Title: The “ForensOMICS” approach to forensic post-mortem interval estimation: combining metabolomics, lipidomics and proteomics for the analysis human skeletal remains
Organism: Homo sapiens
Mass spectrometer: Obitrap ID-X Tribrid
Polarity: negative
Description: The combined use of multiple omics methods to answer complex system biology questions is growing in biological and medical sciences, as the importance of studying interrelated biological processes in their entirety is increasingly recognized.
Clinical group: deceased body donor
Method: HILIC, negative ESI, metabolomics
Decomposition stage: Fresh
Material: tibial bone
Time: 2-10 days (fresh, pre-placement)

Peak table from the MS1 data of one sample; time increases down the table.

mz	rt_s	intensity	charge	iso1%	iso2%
361.062	116	8.9e4	1	23	-
511.078	116	8.9e4	-	-	-
380.044	116	5.7e4	-	-	-
357.190	116	4.6e4	-	-	-
445.294	117	9.2e4	1	39	-
389.253	117	6.6e4	-	-	-
373.201	117	5.8e4	-	-	-
591.460	117	4.9e4	1	50	-
624.320	117	4.7e4	1	57	-
376.023	117	4.7e4	-	-	-
510.233	117	4.7e4	-	-	-
589.445	117	3.9e4	-	-	-
665.389	117	4.1e4	-	-	-
389.075	118	1.3e5	1	25	21
359.206	118	8.3e4	-	-	-
357.012	118	6.9e4	-	-	-
375.023	118	1.4e5	-	-	-
433.216	118	1.2e5	-	-	-
421.028	118	4.4e4	-	-	-
569.191	118	4.1e4	-	-	-
625.485	118	4.1e4	-	-	-
405.088	118	3.9e4	-	-	-
671.472	119	2.0e5	1	41	11
543.160	119	1.4e5	-	-	-
507.029	119	6.5e4	-	-	-
679.134	119	6.0e4	-	-	-
435.294	119	5.9e4	-	-	-
429.299	119	5.3e4	-	-	-
758.470	119	4.8e4	-	-	-
367.230	120	1.9e5	1	25	-
475.173	120	1.8e5	1	31	-
497.026	120	6.4e4	1	48	-
524.249	120	6.1e4	-	-	-
456.342	120	4.8e4	-	-	-
679.405	120	4.4e4	-	-	-
747.122	120	4.0e4	-	-	-
785.558	120	6.6e4	-	-	-
553.329	120	5.2e4	-	-	-
638.334	120	4.3e4	1	48	-
452.276	120	4.3e4	-	-	-
585.097	121	1.4e5	1	41	30
439.352	121	1.4e5	1	35	-
521.081	121	1.2e5	1	45	31
445.083	121	1.0e5	1	38	-
417.209	121	9.5e4	1	28	-
405.226	121	7.8e4	-	-	-
611.147	121	7.7e4	1	30	-
637.488	121	6.4e4	1	52	-
355.284	121	5.9e4	-	-	-
645.510	121	4.6e4	1	62	-
485.067	121	3.9e4	-	-	-
544.164	121	3.9e4	-	-	-
388.251	121	4.5e4	-	-	-
463.093	122	5.9e4	-	-	-
413.252	122	1.1e5	-	-	-
509.099	122	5.6e4	-	-	-
596.999	123	1.8e5	1	20	-
381.245	123	1.4e5	1	26	-
632.000	123	9.9e4	-	-	-
749.481	123	5.6e4	1	53	-
366.233	123	5.4e4	-	-	-
682.997	123	5.1e4	-	-	-
581.047	123	4.0e4	-	-	-
353.214	124	1.3e5	-	-	-
469.282	124	2.0e5	1	31	-
603.500	124	8.0e4	1	52	-
421.315	124	7.1e4	-	-	-
604.981	124	5.7e4	-	-	-
645.386	124	4.7e4	-	-	-
658.331	124	4.4e4	-	-	-
524.998	124	4.2e4	-	-	-
711.466	125	1.5e5	1	47	-
651.503	125	5.0e4	-	-	-
513.308	125	1.5e5	1	29	-
557.334	125	1.1e5	1	32	-
741.587	125	7.9e4	1	64	-
435.080	125	7.9e4	1	28	-
728.986	125	7.8e4	-	-	-
431.315	125	7.6e4	-	-	-
601.484	125	6.1e4	1	52	-
441.283	125	5.9e4	-	-	-
867.253	125	5.7e4	-	-	-
717.586	125	5.6e4	-	-	-
423.250	125	5.4e4	-	-	-
456.277	125	5.3e4	-	-	-
463.341	125	5.3e4	-	-	-
449.041	125	5.2e4	-	-	-
613.110	125	4.7e4	1	56	-
579.008	125	4.7e4	-	-	-
759.486	125	4.5e4	-	-	-
865.238	125	4.4e4	-	-	-
450.269	125	4.2e4	-	-	-
553.125	125	4.1e4	-	-	-
741.476	126	1.2e5	-	-	-
1066.993	126	1.2e5	1	30	-
480.277	126	1.1e5	1	33	-
743.491	126	1.0e5	-	-	-
743.601	126	1.0e5	-	-	-
509.286	126	8.9e4	1	34	-
407.255	126	8.3e4	-	-	-
